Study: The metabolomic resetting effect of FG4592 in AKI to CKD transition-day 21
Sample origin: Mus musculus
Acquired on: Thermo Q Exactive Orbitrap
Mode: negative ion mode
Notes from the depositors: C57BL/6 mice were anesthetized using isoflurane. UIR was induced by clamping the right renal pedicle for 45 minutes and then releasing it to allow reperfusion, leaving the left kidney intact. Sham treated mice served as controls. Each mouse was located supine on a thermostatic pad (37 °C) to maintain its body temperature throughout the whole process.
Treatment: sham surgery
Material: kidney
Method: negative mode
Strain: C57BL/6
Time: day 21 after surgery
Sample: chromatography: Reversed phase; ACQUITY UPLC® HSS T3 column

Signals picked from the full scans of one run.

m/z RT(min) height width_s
237.871 7.25 2.3e4 94
134.060 7.26 7.4e4 5
784.152 7.26 2.6e4 4
259.098 7.27 5.4e4 5
190.050 7.27 5.3e4 4
313.932 7.27 2.9e4 23
134.895 7.27 2.8e4 26
381.178 7.27 2.4e4 3
245.013 7.28 1.1e5 5
867.942 7.29 2.5e4 3
213.040 7.30 2.6e4 8
171.056 7.31 5.3e4 6
153.018 7.32 2.1e5 6
242.013 7.32 1.1e5 4
293.079 7.32 2.3e4 3
196.097 7.32 2.2e4 7
260.093 7.33 3.9e4 5
307.994 7.33 2.2e4 14
91.002 7.33 1.7e5 425
273.129 7.33 9.6e4 3
677.351 7.33 5.8e4 4
210.077 7.33 5.5e4 5
146.081 7.34 4.9e4 4
232.119 7.35 1.1e5 3
391.126 7.35 4.5e4 3
744.910 7.36 6.8e4 4
416.194 7.36 3.3e4 4
326.082 7.36 2.6e4 5
227.083 7.36 2.3e4 2
272.151 7.36 2.2e4 8
332.060 7.37 2.4e5 3
359.079 7.37 1.0e5 3
296.083 7.37 7.2e4 3
379.006 7.37 5.5e4 3
244.998 7.37 3.9e4 16
422.996 7.37 3.7e4 3
178.050 7.38 1.9e5 6
134.060 7.38 8.2e4 5
284.024 7.38 3.9e4 3
291.004 7.38 2.8e4 18
